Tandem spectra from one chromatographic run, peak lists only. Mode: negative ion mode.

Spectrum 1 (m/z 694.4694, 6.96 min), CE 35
#peak_mz | relative abundance
645.790 | 134
617.941 | 143
593.223 | 132
453.695 | 158
448.524 | 151
324.963 | 119
199.187 | 127
158.974 | 999
115.920 | 549
100.933 | 880

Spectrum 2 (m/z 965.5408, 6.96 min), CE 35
#peak_mz | relative abundance
958.267 | 334
949.098 | 357
944.456 | 303
878.217 | 301
813.156 | 307
566.886 | 292
356.397 | 289
289.947 | 276
240.246 | 268
177.209 | 250
148.064 | 224
115.863 | 229
112.985 | 999

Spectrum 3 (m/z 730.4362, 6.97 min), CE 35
#peak_mz | relative abundance
686.433 | 999
669.875 | 159
596.383 | 447
554.335 | 412
552.332 | 167
533.317 | 162
531.411 | 133
519.594 | 135
464.288 | 450
462.285 | 359
387.785 | 126
312.876 | 134
300.933 | 135
251.149 | 130
195.149 | 109
185.102 | 123
169.102 | 125
114.999 | 86
112.144 | 84
105.004 | 81
87.005 | 62

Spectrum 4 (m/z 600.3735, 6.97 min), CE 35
#peak_mz | relative abundance
554.368 | 999
508.326 | 599
468.187 | 437
464.274 | 845
399.050 | 425
265.083 | 418
224.007 | 476
134.035 | 486

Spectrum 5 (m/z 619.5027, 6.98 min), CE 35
#peak_mz | relative abundance
573.350 | 979
551.921 | 686
499.671 | 899
496.587 | 689
491.393 | 739
346.907 | 707
302.992 | 999
189.243 | 758
174.099 | 732
134.924 | 739
113.970 | 621
107.081 | 673

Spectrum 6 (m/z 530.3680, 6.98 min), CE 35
#peak_mz | relative abundance
524.288 | 753
334.119 | 754
289.286 | 693
242.943 | 704
177.949 | 733
84.009 | 999

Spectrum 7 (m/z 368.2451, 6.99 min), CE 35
#peak_mz | relative abundance
352.940 | 290
324.092 | 999
296.098 | 383
271.045 | 300
224.076 | 941
199.044 | 472
177.154 | 273
165.865 | 285
131.846 | 301
109.845 | 272
104.019 | 281
102.100 | 283
76.932 | 258

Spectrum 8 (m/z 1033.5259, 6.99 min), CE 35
#peak_mz | relative abundance
1003.385 | 777
691.572 | 625
459.960 | 702
328.206 | 686
304.913 | 652
301.014 | 623
264.227 | 645
253.996 | 609
210.180 | 548
206.086 | 536
133.132 | 545
112.985 | 999
104.884 | 348
101.899 | 356
101.007 | 380

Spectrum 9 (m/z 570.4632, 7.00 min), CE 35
#peak_mz | relative abundance
524.331 | 650
485.160 | 152
480.297 | 331
392.234 | 999
391.233 | 596
365.154 | 155
338.328 | 168
189.847 | 158
163.212 | 157
162.988 | 160

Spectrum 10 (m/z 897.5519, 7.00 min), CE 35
#peak_mz | relative abundance
866.765 | 206
779.910 | 175
766.803 | 187
745.615 | 182
701.555 | 653
450.253 | 166
411.726 | 165
335.712 | 177
314.705 | 164
303.105 | 169
263.842 | 157
230.761 | 164
180.971 | 164
176.813 | 145
112.985 | 999
94.958 | 105

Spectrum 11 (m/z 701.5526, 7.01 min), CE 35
#peak_mz | relative abundance
467.687 | 870
460.187 | 999
367.019 | 931
290.233 | 966
251.023 | 806
179.845 | 896
157.973 | 802
156.821 | 842
125.989 | 979

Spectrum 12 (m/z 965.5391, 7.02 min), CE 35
#peak_mz | relative abundance
492.829 | 359
248.958 | 330
214.839 | 307
171.193 | 266
166.906 | 253
163.020 | 264
140.025 | 258
112.985 | 999
104.938 | 233

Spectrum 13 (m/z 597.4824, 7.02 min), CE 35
#peak_mz | relative abundance
546.256 | 891
278.328 | 875
262.086 | 926
81.025 | 999

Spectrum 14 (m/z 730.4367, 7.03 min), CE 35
#peak_mz | relative abundance
685.438 | 999
632.694 | 88
595.389 | 502
594.381 | 134
553.340 | 611
552.341 | 246
508.908 | 87
463.290 | 767
462.289 | 240
403.082 | 82
376.661 | 81
313.334 | 92
235.245 | 89
203.050 | 100
191.820 | 79
182.846 | 88
149.882 | 78
131.836 | 76
105.017 | 104
100.934 | 86

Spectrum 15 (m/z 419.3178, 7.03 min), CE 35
#peak_mz | relative abundance
398.373 | 235
375.273 | 323
357.281 | 649
284.819 | 214
229.087 | 234
104.982 | 215
89.024 | 999
87.107 | 242

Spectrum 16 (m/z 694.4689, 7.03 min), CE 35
#peak_mz | relative abundance
630.522 | 254
476.818 | 151
371.230 | 138
349.678 | 144
323.759 | 130
293.768 | 142
279.244 | 125
176.088 | 153
158.974 | 999
115.920 | 405
100.933 | 905

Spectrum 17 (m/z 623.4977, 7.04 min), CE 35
#peak_mz | relative abundance
461.842 | 903
368.386 | 886
122.867 | 897
88.101 | 902
78.063 | 999

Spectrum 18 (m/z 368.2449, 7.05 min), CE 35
#peak_mz | relative abundance
324.092 | 999
296.097 | 671
224.076 | 653
199.045 | 267
183.050 | 337
152.024 | 212
148.997 | 226
141.137 | 227
106.990 | 215
72.969 | 183

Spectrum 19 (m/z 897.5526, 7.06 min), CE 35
#peak_mz | relative abundance
579.476 | 595
421.955 | 525
391.043 | 552
348.899 | 500
327.154 | 532
307.667 | 432
278.016 | 490
269.102 | 443
207.246 | 428
178.825 | 450
177.890 | 470
168.854 | 463
144.109 | 394
131.835 | 478
112.985 | 999
104.933 | 342
103.883 | 329
94.041 | 287

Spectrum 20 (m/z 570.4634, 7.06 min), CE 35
#peak_mz | relative abundance
526.717 | 237
524.331 | 999
468.765 | 227
397.973 | 227
392.234 | 958
391.233 | 649
366.713 | 211
261.027 | 227
252.899 | 210
149.088 | 219
99.095 | 210
74.016 | 192

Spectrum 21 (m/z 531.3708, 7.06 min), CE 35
#peak_mz | relative abundance
525.895 | 560
514.546 | 572
507.215 | 586
309.767 | 478
255.907 | 484
174.955 | 999
142.871 | 510
92.902 | 528
84.009 | 760
74.919 | 503

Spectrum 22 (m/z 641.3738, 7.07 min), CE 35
#peak_mz | relative abundance
597.370 | 999
507.318 | 581
502.508 | 323
475.077 | 283
465.271 | 807
443.327 | 290
361.204 | 314
274.311 | 271
214.983 | 270
203.929 | 367
154.928 | 253
139.843 | 271
135.126 | 284
77.952 | 241

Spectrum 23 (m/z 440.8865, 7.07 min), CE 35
#peak_mz | relative abundance
425.665 | 175
304.913 | 946
174.955 | 999
160.844 | 164
160.085 | 146
150.952 | 147
146.961 | 285
96.898 | 121
82.870 | 141

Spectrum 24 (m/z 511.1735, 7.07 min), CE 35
#peak_mz | relative abundance
465.168 | 763
333.072 | 999
315.061 | 230
306.917 | 219
238.931 | 521
238.868 | 153
105.051 | 135
102.956 | 687

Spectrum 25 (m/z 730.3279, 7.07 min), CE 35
#peak_mz | relative abundance
719.937 | 55
684.436 | 999
594.386 | 633
579.689 | 55
554.319 | 83
552.339 | 828
462.288 | 904
447.279 | 68
430.262 | 46
375.240 | 121
299.726 | 44
184.023 | 40
158.975 | 111
150.063 | 50
115.921 | 56
100.933 | 92

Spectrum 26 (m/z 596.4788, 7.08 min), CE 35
#peak_mz | relative abundance
486.707 | 847
472.033 | 980
330.281 | 911
272.232 | 926
197.968 | 999
142.097 | 876

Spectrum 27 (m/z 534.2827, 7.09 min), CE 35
#peak_mz | relative abundance
498.895 | 999
242.303 | 879
240.279 | 831
212.801 | 956
196.062 | 901
137.927 | 914

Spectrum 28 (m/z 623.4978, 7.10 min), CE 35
#peak_mz | relative abundance
421.133 | 873
406.264 | 777
350.041 | 999
145.820 | 856
113.023 | 776

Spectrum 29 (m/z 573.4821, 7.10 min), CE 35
#peak_mz | relative abundance
568.725 | 668
527.338 | 733
509.651 | 709
504.394 | 794
481.292 | 999
282.181 | 731
226.852 | 757
220.758 | 687
174.955 | 842
164.927 | 883
146.177 | 591
104.877 | 734
104.868 | 701
100.954 | 637

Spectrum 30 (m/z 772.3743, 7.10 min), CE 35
#peak_mz | relative abundance
726.478 | 556
693.750 | 99
647.567 | 91
594.381 | 999
489.322 | 138
462.284 | 965
375.239 | 100
350.186 | 79
282.302 | 87
211.894 | 68
158.974 | 189
150.815 | 55
122.846 | 57
115.920 | 126
114.070 | 44
107.993 | 44
100.933 | 161
99.966 | 50

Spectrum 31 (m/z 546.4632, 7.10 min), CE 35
#peak_mz | relative abundance
546.461 | 200
500.307 | 999
482.299 | 467
352.920 | 180
235.173 | 185
225.875 | 156

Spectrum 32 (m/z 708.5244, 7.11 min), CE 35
#peak_mz | relative abundance
563.411 | 999
492.846 | 847
480.550 | 899
469.999 | 937
380.016 | 823
305.917 | 921
295.800 | 855
204.931 | 923
175.196 | 805

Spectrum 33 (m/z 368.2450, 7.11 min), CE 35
#peak_mz | relative abundance
324.092 | 999
299.774 | 222
296.097 | 961
253.106 | 239
242.003 | 210
224.076 | 693
221.170 | 228
214.227 | 194
199.045 | 494
181.034 | 227
164.121 | 191
66.074 | 237

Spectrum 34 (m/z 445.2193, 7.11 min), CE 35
#peak_mz | relative abundance
304.342 | 43
235.147 | 44
233.193 | 40
227.134 | 44
191.140 | 43
139.930 | 39
112.985 | 999
104.953 | 81
68.995 | 284

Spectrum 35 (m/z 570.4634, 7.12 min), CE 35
#peak_mz | relative abundance
524.332 | 526
519.195 | 66
480.296 | 130
452.260 | 73
392.235 | 999
391.232 | 567
388.825 | 63
387.467 | 69
348.875 | 69
312.758 | 75
168.926 | 68
132.932 | 63
130.079 | 68
91.099 | 79

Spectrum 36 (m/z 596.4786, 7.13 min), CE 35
#peak_mz | relative abundance
596.481 | 995
465.509 | 899
400.152 | 743
395.330 | 999
356.962 | 684
280.254 | 797
248.045 | 752
239.084 | 854

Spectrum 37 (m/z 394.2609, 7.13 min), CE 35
#peak_mz | relative abundance
330.181 | 315
217.238 | 363
174.955 | 999
146.960 | 475

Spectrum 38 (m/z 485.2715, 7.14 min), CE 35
#peak_mz | relative abundance
485.272 | 999
418.121 | 116
375.464 | 98
339.103 | 134
174.097 | 87
158.816 | 77
153.022 | 523
116.928 | 759
115.920 | 384
100.933 | 385
96.959 | 101

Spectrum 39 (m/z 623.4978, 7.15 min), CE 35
#peak_mz | relative abundance
616.606 | 506
559.273 | 999
398.887 | 468
349.938 | 539
299.369 | 458
219.915 | 450
185.775 | 533
147.194 | 601
138.096 | 459
105.037 | 646

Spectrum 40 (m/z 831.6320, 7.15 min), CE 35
#peak_mz | relative abundance
831.628 | 677
662.594 | 580
514.732 | 553
370.419 | 588
349.255 | 669
331.941 | 588
281.247 | 999
242.982 | 586
178.812 | 443
172.060 | 570
166.864 | 472
128.934 | 375
123.999 | 359
112.985 | 494
107.878 | 355
105.029 | 755
95.073 | 279

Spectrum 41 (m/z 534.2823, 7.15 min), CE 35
#peak_mz | relative abundance
498.306 | 466
480.298 | 413
470.211 | 999
359.708 | 383
155.149 | 336
136.924 | 336
75.023 | 313

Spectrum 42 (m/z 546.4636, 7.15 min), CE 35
#peak_mz | relative abundance
500.307 | 999
482.296 | 746
302.954 | 129
294.253 | 144
72.961 | 143

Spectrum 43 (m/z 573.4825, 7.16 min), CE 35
#peak_mz | relative abundance
471.072 | 630
174.955 | 939
164.927 | 999
158.941 | 555
104.969 | 514
91.940 | 561
75.878 | 472

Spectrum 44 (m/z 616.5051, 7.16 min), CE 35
#peak_mz | relative abundance
601.305 | 29
570.344 | 636
554.314 | 63
552.336 | 43
480.295 | 999
462.284 | 119
375.237 | 141
251.117 | 22
145.141 | 22

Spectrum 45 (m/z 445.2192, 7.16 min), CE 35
#peak_mz | relative abundance
388.263 | 47
340.159 | 45
138.934 | 42
113.155 | 39
112.985 | 999
110.097 | 35
104.953 | 78
97.872 | 39
90.008 | 43
85.996 | 49
68.995 | 334

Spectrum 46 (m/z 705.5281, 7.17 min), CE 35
#peak_mz | relative abundance
670.543 | 832
621.111 | 764
506.955 | 999
462.168 | 873
436.175 | 799
279.141 | 653
264.879 | 692
210.223 | 679
164.927 | 716
117.992 | 800
91.946 | 929

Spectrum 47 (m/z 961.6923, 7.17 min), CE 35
#peak_mz | relative abundance
855.863 | 961
636.544 | 925
621.902 | 999
451.127 | 876
422.514 | 946
405.368 | 895
322.832 | 797
294.089 | 747
288.935 | 872
268.204 | 883
219.122 | 941
122.881 | 602

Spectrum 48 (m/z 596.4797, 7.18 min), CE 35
#peak_mz | relative abundance
457.518 | 759
454.847 | 901
380.252 | 863
355.086 | 810
344.008 | 999
336.742 | 785
335.742 | 794
321.867 | 856
313.034 | 724
224.140 | 879
186.175 | 753
177.792 | 793
104.899 | 819

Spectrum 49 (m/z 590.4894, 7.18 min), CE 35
#peak_mz | relative abundance
590.490 | 999
176.017 | 431
113.914 | 436
112.985 | 415
82.996 | 419
81.088 | 433

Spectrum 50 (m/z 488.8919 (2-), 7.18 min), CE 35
#peak_mz | relative abundance
972.823 | 158
967.858 | 155
786.529 | 153
644.234 | 153
446.790 | 128
427.152 | 138
352.919 | 174
284.930 | 196
245.791 | 153
224.725 | 122
215.269 | 140
183.136 | 117
173.406 | 999
148.956 | 160
147.349 | 114
147.342 | 184
147.331 | 211
147.322 | 260
147.312 | 562
147.303 | 238
147.293 | 144
112.985 | 257

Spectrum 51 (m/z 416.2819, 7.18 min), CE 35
#peak_mz | relative abundance
392.787 | 43
331.266 | 43
105.008 | 43
84.009 | 999

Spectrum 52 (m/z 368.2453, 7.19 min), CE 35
#peak_mz | relative abundance
324.092 | 999
296.097 | 703
268.066 | 189
238.987 | 188
224.076 | 711
199.044 | 267
191.059 | 173
100.852 | 172

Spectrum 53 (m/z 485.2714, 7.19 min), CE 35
#peak_mz | relative abundance
485.273 | 779
449.546 | 252
408.888 | 211
272.264 | 233
183.168 | 200
164.017 | 217
153.022 | 999
117.041 | 222
116.928 | 983
107.073 | 189
101.969 | 182
100.933 | 501

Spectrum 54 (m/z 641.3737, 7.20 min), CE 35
#peak_mz | relative abundance
596.371 | 999
506.321 | 796
505.317 | 164
476.036 | 96
464.274 | 754
463.272 | 246
358.248 | 73
192.926 | 88
184.042 | 76
182.787 | 94
140.140 | 80
89.082 | 73

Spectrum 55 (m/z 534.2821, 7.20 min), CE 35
#peak_mz | relative abundance
357.052 | 101
351.648 | 97
241.490 | 109
197.789 | 96
179.133 | 92
173.407 | 999
107.734 | 92
103.601 | 117
78.558 | 82
71.566 | 90

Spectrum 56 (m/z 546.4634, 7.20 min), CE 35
#peak_mz | relative abundance
506.721 | 242
500.307 | 999
482.297 | 852
465.806 | 265
454.859 | 243
215.128 | 231
176.199 | 255
119.838 | 218

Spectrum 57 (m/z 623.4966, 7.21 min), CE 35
#peak_mz | relative abundance
311.731 | 868
174.872 | 999
158.940 | 841
99.881 | 873
78.062 | 827

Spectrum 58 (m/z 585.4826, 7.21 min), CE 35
#peak_mz | relative abundance
559.960 | 419
464.978 | 384
459.653 | 405
433.309 | 411
426.185 | 448
396.297 | 404
391.794 | 365
343.020 | 388
161.103 | 417
139.006 | 999

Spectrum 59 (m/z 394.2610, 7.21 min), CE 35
#peak_mz | relative abundance
329.788 | 454
210.248 | 451
174.955 | 999
166.861 | 410
105.030 | 418
105.026 | 496
72.088 | 430

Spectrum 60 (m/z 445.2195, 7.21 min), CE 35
#peak_mz | relative abundance
419.060 | 60
380.973 | 66
295.253 | 49
268.916 | 50
240.927 | 65
236.037 | 52
177.190 | 53
112.985 | 999
105.009 | 55
104.953 | 99
71.919 | 47
68.995 | 355

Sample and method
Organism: Homo sapiens
MS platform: Obitrap ID-X Tribrid
Decomposition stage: Fresh
Time: 2-10 days (fresh, pre-placement)
Clinical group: deceased body donor
Material: tibial bone
Method: HILIC, negative ESI, metabolomics
Title: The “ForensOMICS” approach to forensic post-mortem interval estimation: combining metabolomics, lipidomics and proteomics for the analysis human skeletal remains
